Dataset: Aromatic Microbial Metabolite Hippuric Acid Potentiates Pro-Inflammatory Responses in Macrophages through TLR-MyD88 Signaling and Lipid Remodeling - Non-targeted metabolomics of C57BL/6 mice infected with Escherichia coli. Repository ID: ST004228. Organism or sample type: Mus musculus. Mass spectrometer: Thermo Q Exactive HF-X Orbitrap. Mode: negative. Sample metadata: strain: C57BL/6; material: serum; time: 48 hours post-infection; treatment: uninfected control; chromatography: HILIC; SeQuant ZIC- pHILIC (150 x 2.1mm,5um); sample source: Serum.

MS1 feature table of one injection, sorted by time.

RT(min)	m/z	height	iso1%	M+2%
5.43	131.0349	7.8e5	-	-
5.45	147.0452	1.2e6	-	-
5.45	173.0956	6.2e5	-	-
5.45	167.0577	5.9e5	-	-
5.47	119.0350	1.4e6	-	-
5.47	164.0761	3.6e5	-	-
5.49	196.0729	9.0e5	-	-
5.55	219.1756	4.0e6	-	-
5.55	138.0197	2.5e6	-	-
5.55	191.0199	2.5e6	-	-
5.55	91.0221	2.0e6	-	-
5.55	171.1391	1.5e6	-	-
5.55	111.0200	1.5e6	-	-
5.55	170.9970	7.4e5	-	-
5.55	302.0008	2.9e5	-	-
5.57	187.0725	2.3e6	-	-
5.57	129.0194	2.3e6	-	-
5.57	76.9701	8.7e5	-	-
5.57	168.0502	4.9e5	-	-
5.57	294.9936	4.0e5	-	-
5.57	235.0825	2.8e5	-	-
5.58	172.9579	6.5e5	-	-
5.64	187.0421	2.7e6	-	-
5.64	173.0263	3.6e5	-	-
5.66	157.1234	2.4e6	-	-
5.66	87.0088	1.7e6	3	-
5.66	171.1391	1.3e6	-	-
5.66	110.0360	4.6e5	-	-
5.68	138.0197	2.5e6	-	-
5.68	85.0295	9.9e5	-	-
5.68	169.0983	9.2e5	-	-
5.68	226.0835	7.8e5	8	-
5.68	139.0513	5.9e5	-	-
5.70	191.0199	2.2e6	-	-
5.70	101.0608	1.5e6	-	-
5.70	142.9172	7.8e5	-	-
5.70	147.0299	3.5e5	-	-
5.72	80.9169	3.2e6	-	-
5.72	112.9856	2.0e6	-	-
5.72	140.9193	8.9e5	-	-
5.72	100.9856	2.7e5	-	-
5.73	258.9213	3.0e5	-	-
5.75	138.0197	2.5e6	-	-
5.75	171.1391	1.3e6	-	-
5.75	76.9701	9.1e5	-	-
5.77	116.0717	1.2e6	-	-
5.77	322.9887	6.1e5	10	89
5.81	138.0197	2.7e6	-	-
5.81	169.0983	9.2e5	-	-
5.85	137.1045	1.1e6	-	-
5.85	135.0313	7.2e5	-	-
5.87	221.0668	4.1e6	8	1
5.90	91.0221	1.9e6	-	-
5.90	129.0194	1.8e6	-	-
5.90	124.9914	1.4e6	-	-
5.92	171.1391	1.2e6	-	-
5.96	178.0722	5.0e6	-	-
5.96	138.0196	2.7e6	-	-
6.00	116.0717	3.6e6	5	-
6.00	103.0401	3.2e6	-	-
6.00	195.9979	2.9e5	-	-
6.03	84.0091	1.7e6	-	-
6.03	87.0452	1.4e6	-	-
6.05	128.0354	4.8e6	-	-
6.05	264.1091	1.1e6	-	-
6.05	202.1086	1.1e6	14	-
6.05	160.0979	6.5e5	13	-
6.05	204.0878	5.5e5	-	-
6.05	197.9959	3.0e5	-	-
6.07	116.0717	3.6e6	5	-
6.07	199.0378	1.4e6	-	-
6.07	76.9701	9.0e5	-	-
6.07	268.9968	6.2e5	-	-
6.07	130.0842	4.5e5	-	-
6.07	147.0299	3.9e5	-	-
6.09	143.1077	2.0e6	-	-
6.09	252.9355	7.2e5	-	-
6.09	158.1186	6.0e5	-	-
6.11	172.9579	4.4e5	-	-
6.11	216.0991	3.4e5	-	-
6.11	131.0843	2.6e5	-	-
6.11	247.0633	2.6e5	-	-
6.13	121.0295	1.8e6	-	-
6.13	129.0194	1.7e6	-	-
6.13	254.9335	7.0e5	9	-
6.13	121.0506	4.6e5	-	-
6.13	363.9592	2.7e5	-	-
6.15	138.0197	2.7e6	-	-
6.15	191.0198	1.8e6	-	-
6.15	300.9930	7.8e5	-	-
6.15	266.9988	6.3e5	10	-
6.15	290.0070	4.9e5	-	-
6.15	136.1011	3.2e5	-	-
6.15	296.0253	2.5e5	-	-
6.17	219.1756	3.6e6	-	-
6.20	87.0452	1.2e6	-	-
6.20	302.9910	6.8e5	-	-
6.22	199.0378	3.2e6	-	-
6.22	206.0460	1.6e6	-	-
6.22	268.9304	2.9e5	-	-
6.22	270.9285	2.3e5	-	-
6.24	101.0608	1.3e6	-	-
6.24	285.9723	8.1e5	11	93
6.24	292.0050	4.3e5	-	-
6.26	129.0194	1.8e6	-	-
6.26	294.6886	5.9e5	-	-
6.26	296.6864	4.5e5	-	-
6.26	189.0042	3.3e5	-	-
6.28	75.0088	2.3e6	2	-
6.28	182.8250	3.8e5	-	-
6.28	169.8496	3.7e5	-	-
6.28	273.9475	2.4e5	29	-
6.30	157.1234	2.1e6	-	-
6.30	143.1077	2.0e6	-	-
6.32	152.9958	3.0e6	-	-
6.32	267.0737	2.5e6	12	-
6.32	87.0452	1.4e6	-	-
6.33	167.8516	2.9e5	-	-
6.35	270.9462	3.1e6	7	97
6.37	151.0223	3.2e5	-	-
6.39	138.0197	2.8e6	-	-
6.39	91.0221	2.0e6	-	-
6.39	214.0219	2.7e5	-	-
6.41	129.0194	2.0e6	-	-
6.41	115.0764	1.6e6	-	-
6.41	556.3264	5.1e5	-	-
6.43	108.0207	4.4e5	-	-
6.45	152.0295	3.0e6	-	-
6.45	138.0196	2.9e6	-	-
6.45	148.0438	2.4e6	-	-
6.45	75.0088	2.0e6	-	-
6.45	303.0598	4.4e5	19	-
6.46	93.0346	4.5e6	-	-
6.46	143.1078	2.1e6	-	-
6.46	101.0608	1.4e6	-	-
6.46	362.1144	3.2e5	-	-
6.46	143.0349	2.7e5	-	-
6.46	305.0295	2.4e5	-	-
6.48	121.0295	1.7e6	-	-
6.48	113.0244	5.3e5	-	-
6.48	327.1299	3.8e5	-	-
6.50	242.9875	3.9e6	6	102
6.50	108.0203	4.6e5	-	-
6.52	87.0452	1.3e6	-	-
6.52	152.0232	7.9e5	-	-
6.52	322.9628	3.4e5	-	-
6.52	320.9649	3.4e5	-	-
6.52	185.0432	3.2e5	-	-
6.52	223.0282	2.3e5	-	-
6.54	96.9698	4.3e6	-	-
6.54	142.9172	2.0e6	-	-
6.54	84.0091	1.7e6	-	-
6.54	136.0403	8.7e5	6	-
6.56	93.0346	4.1e6	-	-
6.58	89.0245	4.7e6	-	-
6.58	157.1234	2.0e6	-	-
6.58	96.9774	6.0e5	-	-
6.58	345.0123	3.9e5	-	-
6.60	76.9701	1.1e6	-	-
6.60	187.0029	4.7e5	-	-
6.60	149.0470	4.3e5	-	-
6.60	123.9020	2.4e5	-	-
6.61	201.0351	2.6e6	7	-
6.63	91.0221	2.1e6	-	-
6.65	138.0197	2.8e6	-	-
6.65	87.0452	1.2e6	-	-
6.67	657.3229	7.4e5	25	-
6.67	328.1574	5.8e5	24	-
6.69	197.8081	2.2e6	-	-
6.69	195.8110	1.6e6	-	-
6.69	199.8051	1.1e6	-	-
6.69	150.0396	3.9e5	-	-
6.71	76.9701	1.1e6	-	-
6.71	216.0990	7.3e5	-	-
6.73	154.0576	2.5e6	-	-
6.73	134.8947	1.2e6	-	-
6.75	101.0608	1.3e6	-	-
6.75	330.8617	3.9e5	17	106
6.76	162.8391	1.6e6	-	-
6.76	160.8421	1.6e6	-	-
6.76	201.8021	1.5e6	-	-
6.80	129.0194	3.0e6	-	-
6.80	135.0299	2.5e6	-	-
6.80	254.8822	2.1e6	-	-
6.80	252.8843	2.0e6	-	-
6.80	84.0091	1.8e6	5	-
6.80	134.8946	1.5e6	-	-
6.80	87.0452	1.1e6	-	-
6.80	300.0090	5.2e5	-	-
6.80	199.0977	2.6e5	-	-
6.80	194.9059	2.6e5	-	-
6.82	191.0199	4.1e6	-	-
6.82	143.1077	1.7e6	-	-
6.82	308.0778	5.2e5	20	-
6.82	372.9710	5.0e5	-	-
6.82	179.0211	4.9e5	-	-
6.82	302.0070	4.8e5	-	-
6.84	89.0245	4.4e6	-	-
6.84	137.0356	2.4e5	-	-
6.86	129.0193	2.7e6	-	-
6.86	178.0543	2.9e5	-	-
6.88	154.0370	7.6e5	-	-
6.88	300.0396	6.6e5	-	-
6.88	137.9866	4.1e5	-	-
6.88	303.0116	3.5e5	-	-
6.90	242.0785	2.1e6	10	-
6.90	134.8946	1.7e6	-	-
6.90	278.0551	1.4e6	-	-
6.90	197.8081	9.1e5	-	-
6.90	329.1032	6.3e5	20	-
6.90	213.0175	2.4e5	-	-
6.90	364.0841	2.4e5	-	-
6.91	130.0873	2.6e6	-	-
6.91	280.0521	4.9e5	-	-
6.91	137.0356	2.6e5	-	-
6.93	246.0574	3.9e6	-	-
6.93	173.0568	2.6e6	-	-
6.93	92.9280	1.3e6	-	-
6.93	445.6997	2.8e5	51	-
6.95	191.0199	3.9e6	-	-
6.95	102.0560	1.2e6	-	-
6.95	322.9886	6.5e5	-	-
6.95	203.0766	3.2e5	-	-
6.95	293.9973	3.1e5	-	-
6.97	138.0196	2.5e6	-	-
6.97	116.0505	2.3e6	-	-
6.97	197.8081	2.1e6	-	-
6.97	128.0353	1.7e6	-	-
6.97	195.8109	1.5e6	-	-
6.97	199.8051	9.1e5	-	-
6.97	217.1082	6.1e5	-	-
6.97	324.9866	5.7e5	-	-
6.97	96.9774	5.0e5	-	-
6.99	93.0346	3.3e6	-	-
6.99	256.0596	2.9e6	10	37
6.99	197.0820	2.5e6	9	-
6.99	153.0305	2.1e6	7	-
6.99	294.9935	1.1e6	-	-
6.99	230.1035	1.1e6	10	-
6.99	188.0929	9.1e5	-	-
6.99	397.0656	5.9e5	-	-
6.99	204.0802	4.8e5	-	-
6.99	233.0780	3.1e5	-	-
6.99	155.0462	2.9e5	-	-
6.99	299.1363	2.7e5	-	-
6.99	244.1192	2.4e5	-	-
7.01	173.0568	4.4e6	5	-
7.01	239.0595	4.2e6	11	32
7.01	210.9317	4.0e6	-	-
7.01	348.0873	2.1e6	14	5
7.01	495.1198	1.1e6	25	-
7.01	174.9567	7.2e5	-	-
7.01	407.1728	4.8e5	-	-
7.01	177.0405	4.6e5	-	-
7.01	377.0481	4.5e5	-	-
7.01	429.1547	3.5e5	-	-
7.01	326.9612	2.9e5	-	-
7.01	241.1196	2.7e5	-	-
7.01	171.0412	2.4e5	-	-
7.03	261.0413	1.6e6	13	32
7.03	105.0193	1.0e6	-	-
7.03	414.1708	8.8e5	-	-
7.03	142.0662	7.4e5	-	-
7.03	472.1295	3.7e5	24	-
7.03	173.5399	3.2e5	-	-
7.05	89.0245	4.3e6	-	-
7.05	197.0821	2.4e6	10	-
7.05	203.0784	4.6e5	-	-
7.05	203.0772	4.4e5	-	-
7.05	201.0537	3.2e5	-	-
7.06	128.0353	2.4e6	-	-
7.06	530.3026	5.4e5	-	-
7.06	407.2807	5.2e5	-	-
7.06	409.2366	4.3e5	-	-
7.06	264.0879	2.7e5	-	-
7.06	435.2520	2.7e5	-	-
7.06	78.9591	2.5e5	-	-
7.08	199.8051	4.5e6	-	-
7.08	135.0299	3.8e6	-	-
7.08	160.8421	3.6e6	-	-
7.08	162.8392	3.3e6	-	-
7.08	212.0025	2.4e6	-	-
7.08	134.8946	2.2e6	-	-
7.08	94.9251	1.5e6	-	-
7.08	279.0391	9.7e5	-	-
7.08	164.8361	9.2e5	-	-
7.08	554.3026	4.5e5	-	-
7.08	178.0544	4.5e5	-	-
7.08	242.1036	4.2e5	-	-
7.08	241.1083	3.8e5	-	-
7.08	281.0362	3.0e5	-	-
7.10	293.1146	4.9e6	13	-
7.10	130.9572	1.7e6	-	-
7.10	269.0548	1.6e6	7	27
7.10	146.0823	1.5e6	7	-
7.10	187.0379	7.8e5	-	-
7.10	143.0462	3.5e5	-	-
7.10	203.0892	2.7e5	-	-
7.12	298.0933	1.7e6	12	-
7.12	84.0091	1.6e6	-	-
7.12	175.0724	4.1e5	-	-
7.14	179.0561	2.6e6	-	-
7.14	187.0976	1.4e6	13	7
7.14	181.0368	7.1e5	-	-
7.14	180.0336	3.4e5	-	-
7.14	155.0115	3.1e5	-	-
7.16	135.0299	4.9e6	-	-
7.16	281.1145	3.9e5	-	-
7.18	130.9572	2.0e6	-	-
7.18	209.9343	1.5e6	14	39
7.18	287.9117	3.5e5	-	-
7.18	94.9821	2.9e5	-	-
7.20	208.9859	3.1e6	-	-
7.20	93.0346	2.9e6	-	-
7.20	132.9543	7.8e5	-	-
7.20	474.2105	5.0e5	69	-
7.20	145.0618	3.5e5	-	-
7.20	283.0300	3.1e5	-	-
7.21	149.0455	2.9e6	6	-
7.21	187.0379	1.9e6	-	-
7.21	288.9092	1.0e6	-	-
7.21	336.8986	7.5e5	-	-
7.21	189.0350	6.5e5	-	-
7.23	92.9280	2.4e6	-	-
7.23	94.9251	1.7e6	-	-
7.23	255.0351	1.0e6	-	-
7.23	333.0125	4.1e5	-	-
7.23	128.0717	3.0e5	-	-
7.25	164.8361	3.5e6	-	-
7.25	128.0353	2.2e6	-	-
7.25	119.0349	1.3e6	-	-
7.25	279.0391	9.7e5	-	-
7.25	239.0401	5.5e5	-	-
7.25	178.0510	5.1e5	-	-
7.25	221.0669	5.1e5	-	-
7.25	164.8394	5.0e5	-	-
7.25	139.0070	4.7e5	-	-
7.25	124.9913	3.8e5	-	-
7.25	255.0876	3.4e5	-	-
7.25	192.0667	3.4e5	-	-
7.25	166.8339	2.6e5	-	-
7.25	254.0387	2.5e5	-	-
7.25	151.0612	2.5e5	-	-
7.27	134.8946	2.9e6	-	-
7.27	286.9121	2.4e6	-	-
7.27	91.0221	1.9e6	-	-
7.27	315.0725	1.7e6	14	-
7.27	232.9248	1.4e6	-	-
7.27	217.1082	1.2e6	10	-
7.27	173.0091	1.1e6	-	-
7.27	172.9579	7.3e5	-	-
7.27	236.0599	4.5e5	-	-
7.27	212.9286	3.6e5	-	-
7.27	157.0869	2.4e5	-	-
7.29	122.0855	1.8e6	-	-
7.29	87.0088	9.8e5	-	-
7.29	185.0223	8.3e5	-	-
7.29	287.1251	5.5e5	-	-
7.29	152.0484	4.3e5	-	-
7.29	650.1403	2.7e5	43	-
7.31	237.1247	3.7e6	-	-
7.31	172.9914	3.7e6	-	-
7.31	212.0024	3.1e6	-	-
7.31	167.0229	2.1e6	-	-
7.31	267.1087	2.0e6	11	10
7.31	94.9251	1.9e6	-	-
7.31	289.0698	1.8e6	10	31
7.31	170.9969	1.0e6	-	-
7.31	187.0071	9.0e5	-	-
7.31	303.0853	8.0e5	-	-
7.31	163.8403	4.1e5	-	-
7.31	273.1014	3.5e5	-	-
7.31	187.0193	3.1e5	-	-
7.31	305.0825	2.8e5	-	-
7.31	153.8686	2.6e5	-	-
7.31	250.0722	2.5e5	-	-
7.31	215.0927	2.5e5	-	-
7.35	84.0091	1.6e6	-	-
7.35	169.0199	1.2e6	-	-
7.35	238.0073	3.5e5	-	-
7.35	189.0405	3.1e5	-	-
7.35	334.9917	2.4e5	-	-
7.36	191.0198	3.4e6	-	-
7.36	212.0235	1.6e6	8	-
7.36	239.0038	1.4e6	-	-
7.36	87.0088	1.2e6	-	-
7.36	271.0938	8.7e5	10	-
7.36	316.9810	5.7e5	-	-
7.36	452.1195	4.3e5	-	-
7.38	92.9280	3.1e6	-	-
7.38	165.0420	5.1e5	-	-
7.40	208.9859	2.9e6	7	33
7.40	220.0828	4.6e5	-	-
7.40	114.0196	2.9e5	-	-
7.42	164.8362	3.8e6	-	-
7.42	120.0698	1.2e6	-	-
7.42	132.0302	1.1e6	-	-
7.42	132.8678	8.5e5	-	-
7.42	306.0131	3.4e5	-	-
7.42	136.8630	2.7e5	-	-
